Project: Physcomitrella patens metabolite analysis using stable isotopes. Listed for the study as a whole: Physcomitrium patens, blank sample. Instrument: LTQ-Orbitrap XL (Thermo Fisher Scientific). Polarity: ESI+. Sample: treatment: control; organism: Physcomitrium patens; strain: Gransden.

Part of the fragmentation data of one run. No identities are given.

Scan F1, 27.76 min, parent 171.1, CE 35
mz	Relative intensity %
72.2	15
89.1	100
130.0	8
153.1	7

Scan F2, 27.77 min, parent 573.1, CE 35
mz	Relative intensity %
437.1	100
531.1	2

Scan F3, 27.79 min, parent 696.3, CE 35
mz	Relative intensity %
250.2	2
265.1	4
268.1	8
283.2	4
292.2	3
307.3	3
325.3	2
370.2	3
374.2	3
388.3	3
392.3	3
412.3	7
430.3	100
448.2	17
597.4	5
610.4	11
652.2	21
678.3	5

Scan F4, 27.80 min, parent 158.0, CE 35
mz	Relative intensity %
107.1	24
117.0	100

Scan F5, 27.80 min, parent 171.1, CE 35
mz	Relative intensity %
72.1	19
89.1	100
130.1	5
143.1	2
153.1	7

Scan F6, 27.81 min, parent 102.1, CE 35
mz	Relative intensity %
60.1	33
74.1	4
81.6	100
85.2	2
90.4	35

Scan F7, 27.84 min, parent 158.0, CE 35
mz	Relative intensity %
107.0	26
117.1	100

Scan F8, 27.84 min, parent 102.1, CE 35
mz	Relative intensity %
60.2	28
74.2	3
81.6	100
90.3	36

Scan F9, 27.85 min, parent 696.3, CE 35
mz	Relative intensity %
240.2	2
265.2	2
268.0	11
283.3	6
307.2	5
325.3	3
370.2	4
374.2	3
412.3	12
430.3	100
448.2	14
591.3	2
597.5	9
598.6	2
610.3	13
652.2	24
660.0	3
678.5	5

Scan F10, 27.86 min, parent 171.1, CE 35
mz	Relative intensity %
72.1	16
89.1	100
130.0	5
135.0	2
153.2	5

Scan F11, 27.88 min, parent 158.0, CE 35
mz	Relative intensity %
107.0	26
117.0	100

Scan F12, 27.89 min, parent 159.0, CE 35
mz	Relative intensity %
97.0	100
101.1	3
114.9	20
117.1	6
118.1	9
129.0	8

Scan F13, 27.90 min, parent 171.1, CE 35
mz	Relative intensity %
72.2	15
89.1	100
129.1	2
130.1	4
153.1	7

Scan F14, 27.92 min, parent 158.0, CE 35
mz	Relative intensity %
107.1	26
117.0	100

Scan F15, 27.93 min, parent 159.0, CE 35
mz	Relative intensity %
97.0	100
101.0	3
107.0	2
114.3	3
115.0	19
117.1	7
118.1	10
129.1	9

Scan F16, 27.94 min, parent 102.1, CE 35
mz	Relative intensity %
60.2	27
74.2	4
81.6	100
90.4	33

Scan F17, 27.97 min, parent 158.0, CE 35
mz	Relative intensity %
107.0	23
117.0	100

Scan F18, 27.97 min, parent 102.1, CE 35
mz	Relative intensity %
60.2	23
81.7	100
90.3	35

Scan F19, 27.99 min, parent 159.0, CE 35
mz	Relative intensity %
97.0	100
101.0	3
107.2	3
114.5	4
115.2	16
117.1	6
118.0	10
129.0	9
131.2	2

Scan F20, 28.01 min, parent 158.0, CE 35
mz	Relative intensity %
107.1	26
117.0	100

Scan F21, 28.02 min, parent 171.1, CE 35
mz	Relative intensity %
72.1	17
73.2	2
89.1	100
130.1	7
153.2	7

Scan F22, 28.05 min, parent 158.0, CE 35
mz	Relative intensity %
107.1	25
117.0	100

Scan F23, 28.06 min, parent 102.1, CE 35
mz	Relative intensity %
60.1	24
74.2	3
81.6	100
85.1	2
90.4	34

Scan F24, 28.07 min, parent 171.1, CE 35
mz	Relative intensity %
72.1	15
89.2	100
130.1	5
153.1	6

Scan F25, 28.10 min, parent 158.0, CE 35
mz	Relative intensity %
107.0	23
117.0	100

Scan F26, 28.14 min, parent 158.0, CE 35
mz	Relative intensity %
107.1	24
117.0	100

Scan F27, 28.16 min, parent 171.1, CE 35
mz	Relative intensity %
72.1	15
89.1	100
130.1	7
150.0	2
153.2	8

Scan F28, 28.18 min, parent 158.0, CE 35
mz	Relative intensity %
107.1	21
117.0	100

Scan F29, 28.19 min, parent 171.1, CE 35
mz	Relative intensity %
72.1	15
89.1	100
130.1	7
153.2	5

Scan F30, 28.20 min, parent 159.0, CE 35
mz	Relative intensity %
97.0	100
101.0	3
115.0	19
117.1	7
118.1	10
129.0	8

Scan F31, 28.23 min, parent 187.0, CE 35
mz	Relative intensity %
88.2	4
97.0	15
115.0	28
125.0	23
129.1	8
143.1	21
146.0	100
163.9	8

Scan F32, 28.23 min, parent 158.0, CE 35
mz	Relative intensity %
107.1	22
117.0	100

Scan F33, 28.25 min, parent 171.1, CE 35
mz	Relative intensity %
72.1	18
73.2	2
89.1	100
129.4	2
130.1	4
153.1	6

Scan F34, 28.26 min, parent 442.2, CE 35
mz	Relative intensity %
176.8	12
195.2	9
201.2	12
231.1	14
247.0	28
248.4	26
249.1	60
275.2	20
275.9	40
294.1	16
299.0	9
316.9	31
333.0	12
350.1	21
350.9	100
354.0	18
368.8	68
424.4	23

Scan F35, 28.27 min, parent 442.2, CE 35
mz	Relative intensity %
201.1	14
230.9	12
247.0	18
248.1	15
248.9	46
250.0	38
275.9	34
276.9	29
294.0	14
316.8	15
317.9	27
334.1	11
350.9	64
351.9	100
354.0	12
368.8	25
369.8	40
425.4	27

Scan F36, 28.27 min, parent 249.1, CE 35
mz	Relative intensity %
127.1	23
137.1	2
173.1	7
203.0	4
208.1	3
213.3	4
221.0	5
229.6	3
231.0	100

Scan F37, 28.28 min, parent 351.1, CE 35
mz	Relative intensity %
143.0	9
161.2	3
183.1	3
186.9	3
201.1	42
215.4	3
229.1	14
231.1	5
234.9	3
247.0	17
249.2	3
257.3	3
265.1	3
306.2	3
307.2	3
315.1	7
327.9	4
333.1	100

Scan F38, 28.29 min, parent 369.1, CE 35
mz	Relative intensity %
143.1	4
171.3	2
201.0	18
219.0	3
247.1	15
275.2	2
306.9	3
327.2	2
328.0	3
332.9	14
350.3	21
351.1	100

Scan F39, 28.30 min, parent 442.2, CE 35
mz	Relative intensity %
177.0	11
231.1	12
247.0	26
248.8	91
275.1	14
275.9	45
293.9	16
316.9	32
333.0	9
334.5	12
350.3	23
350.9	100
351.9	16
354.0	22
368.1	12
368.9	67
424.1	28
424.8	22

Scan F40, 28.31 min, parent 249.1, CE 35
mz	Relative intensity %
127.1	26
173.1	4
212.5	2
213.1	5
228.9	2
231.0	100

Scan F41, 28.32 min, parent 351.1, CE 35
mz	Relative intensity %
115.1	3
129.0	3
143.1	8
199.1	3
201.1	53
219.1	3
229.1	6
231.1	2
247.0	20
249.3	2
257.2	3
265.1	4
287.3	3
305.3	3
315.3	3
333.0	100

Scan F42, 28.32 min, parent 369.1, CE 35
mz	Relative intensity %
143.1	5
171.2	2
201.1	12
219.0	3
247.1	16
333.1	13
350.0	5
350.9	100

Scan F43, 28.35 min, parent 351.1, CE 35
mz	Relative intensity %
115.2	2
143.1	11
201.0	57
219.0	3
229.2	6
231.1	3
237.2	3
247.1	31
257.3	4
264.9	4
307.1	2
315.2	4
333.0	100

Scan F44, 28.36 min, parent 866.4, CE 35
mz	Relative intensity %
331.8	38
421.4	28
750.0	51
762.1	30
780.6	49
792.6	53
813.3	100
834.3	30
849.2	57

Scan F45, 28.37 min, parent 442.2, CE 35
mz	Relative intensity %
176.9	8
201.1	14
231.1	11
247.0	21
248.4	20
249.1	46
275.1	11
275.9	38
294.0	14
299.3	6
316.9	28
333.0	8
350.8	100
354.0	18
367.8	8
368.9	52
423.8	6
424.6	10

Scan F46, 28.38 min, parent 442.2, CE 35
mz	Relative intensity %
247.1	27
248.3	31
249.1	96
250.1	18
275.8	61
276.9	17
294.0	19
317.0	33
317.9	16
350.4	46
351.0	100
351.9	56
354.1	23
368.3	21
368.9	64
370.0	32
423.9	21
424.9	36

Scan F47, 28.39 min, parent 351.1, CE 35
mz	Relative intensity %
129.2	3
143.1	7
201.1	48
229.1	5
231.1	3
239.2	3
247.0	17
257.4	2
264.9	3
295.2	3
305.3	2
307.2	2
315.3	6
333.0	100

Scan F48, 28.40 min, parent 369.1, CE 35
mz	Relative intensity %
143.1	5
201.1	12
218.9	3
247.0	15
307.2	3
327.4	3
333.2	11
350.3	10
351.0	100

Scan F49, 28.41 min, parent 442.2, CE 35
mz	Relative intensity %
195.1	7
201.1	11
230.9	17
247.0	29
248.3	17
249.0	68
275.0	13
276.0	48
294.0	18
298.9	12
304.8	7
316.9	31
332.9	12
350.3	35
351.0	100
354.0	23
368.8	79
424.4	21

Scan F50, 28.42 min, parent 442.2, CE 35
mz	Relative intensity %
230.9	15
247.0	30
248.1	14
249.0	74
250.0	23
275.3	18
276.1	41
277.0	16
293.9	13
317.0	23
317.8	19
350.7	100
351.9	71
368.4	42
369.0	31
369.9	32
424.5	30
425.5	24

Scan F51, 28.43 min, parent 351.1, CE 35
mz	Relative intensity %
125.2	2
127.0	2
142.9	4
161.2	2
200.6	3
201.2	28
228.9	5
247.1	11
257.1	3
265.0	3
287.2	3
305.5	2
307.3	3
315.2	8
321.7	2
323.3	2
333.2	100
335.6	5

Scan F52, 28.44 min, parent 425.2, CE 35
mz	Relative intensity %
144.4	12
223.1	10
325.4	9
338.2	9
339.0	13
341.5	11
365.1	9
367.2	10
368.7	9
384.1	19
388.3	11
389.1	21
390.0	13
392.9	10
401.9	17
406.4	30
407.3	100
408.2	15

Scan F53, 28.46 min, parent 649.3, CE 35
mz	Relative intensity %
482.3	4
494.3	3
603.4	6
617.2	12
631.2	100

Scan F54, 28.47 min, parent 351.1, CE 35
mz	Relative intensity %
125.1	7
143.1	17
161.3	6
185.1	8
199.4	7
201.1	35
213.2	7
239.3	14
247.1	9
274.4	8
291.3	6
293.5	6
307.2	7
315.4	16
332.3	22
333.3	100
335.6	7
341.9	5

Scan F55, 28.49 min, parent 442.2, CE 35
mz	Relative intensity %
201.1	14
231.1	13
247.0	27
248.5	26
249.1	56
275.1	17
276.0	43
294.1	14
299.1	10
316.8	31
333.0	11
334.9	11
350.3	26
350.9	100
354.1	19
368.0	10
368.8	61
424.7	17

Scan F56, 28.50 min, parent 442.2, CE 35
mz	Relative intensity %
202.1	16
248.2	30
249.0	50
250.0	65
275.0	16
276.0	52
277.0	35
293.8	19
295.0	21
317.0	23
317.9	46
350.7	49
351.3	43
351.9	100
354.1	17
369.0	53
369.8	65
425.3	34

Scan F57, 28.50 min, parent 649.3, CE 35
mz	Relative intensity %
482.1	5
494.2	3
603.2	5
617.3	11
631.2	100

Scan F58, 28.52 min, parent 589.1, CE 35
mz	Relative intensity %
395.2	10
421.1	100
436.6	5
437.2	85
463.2	34
571.1	46

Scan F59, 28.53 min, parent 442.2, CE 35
mz	Relative intensity %
177.0	9
201.0	9
231.1	12
247.0	26
248.2	17
249.0	67
275.1	14
275.8	41
294.0	15
299.1	10
304.6	8
316.9	37
332.8	12
350.2	32
350.9	100
354.0	19
368.7	75
424.4	30

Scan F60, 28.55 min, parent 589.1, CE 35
mz	Relative intensity %
395.1	12
420.4	3
421.2	95
437.2	100
463.2	35
571.1	50

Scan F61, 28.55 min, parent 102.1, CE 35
mz	Relative intensity %
60.2	29
74.2	4
81.6	100
85.1	2
90.4	38

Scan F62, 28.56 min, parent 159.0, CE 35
mz	Relative intensity %
97.0	100
101.0	3
114.6	3
115.2	16
117.0	8
118.0	8
129.0	8

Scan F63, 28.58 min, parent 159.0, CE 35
mz	Relative intensity %
97.0	100
101.0	3
107.1	2
115.0	19
117.0	9
118.1	8
129.0	8

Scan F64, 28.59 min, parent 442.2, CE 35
mz	Relative intensity %
176.9	30
201.1	12
247.1	28
248.8	76
275.5	22
276.2	22
294.1	9
299.1	10
316.9	25
333.1	13
350.2	23
350.9	100
354.2	10
369.0	41
401.1	10
418.9	14
423.3	15
424.3	42

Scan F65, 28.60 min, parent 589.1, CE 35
mz	Relative intensity %
395.2	12
421.1	92
437.2	100
463.2	35
571.1	54

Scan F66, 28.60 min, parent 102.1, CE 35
mz	Relative intensity %
60.1	28
74.2	3
81.6	100
89.9	6
90.5	28

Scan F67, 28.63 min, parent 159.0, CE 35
mz	Relative intensity %
97.0	100
101.0	3
114.9	20
117.0	7
118.1	8
129.0	8
140.9	3

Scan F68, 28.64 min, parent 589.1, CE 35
mz	Relative intensity %
395.1	12
421.1	92
437.1	100
463.1	34
571.1	52

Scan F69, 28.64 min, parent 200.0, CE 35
mz	Relative intensity %
74.2	15
100.1	5
159.0	100
181.1	3
182.2	2

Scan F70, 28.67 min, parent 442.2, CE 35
mz	Relative intensity %
176.9	100
178.0	24
232.2	10
248.4	18
249.2	33
250.1	23
276.2	13
350.9	41
352.0	80
369.0	35
369.9	51
396.6	14
401.3	31
402.1	26
419.3	22
420.1	12
424.1	38
425.3	100

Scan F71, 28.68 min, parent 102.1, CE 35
mz	Relative intensity %
60.1	32
74.1	4
81.7	100
85.0	3
89.9	7
90.5	28
102.2	2

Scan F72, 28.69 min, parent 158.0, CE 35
mz	Relative intensity %
107.0	26
117.0	100

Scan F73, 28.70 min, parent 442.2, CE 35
mz	Relative intensity %
176.2	28
176.9	92
231.1	7
247.0	5
248.9	55
275.7	10
294.0	6
316.9	10
334.8	5
350.3	15
351.0	100
368.2	20
368.8	62
401.2	4
418.9	4
422.4	8
423.4	23
424.4	77

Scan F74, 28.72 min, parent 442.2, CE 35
mz	Relative intensity %
176.0	17
176.9	43
177.7	42
249.0	32
317.1	10
351.0	24
352.1	100
368.7	26
369.7	92
397.1	9
399.4	14
401.3	61
402.2	30
419.0	25
423.6	15
424.8	63
425.4	81
433.5	32
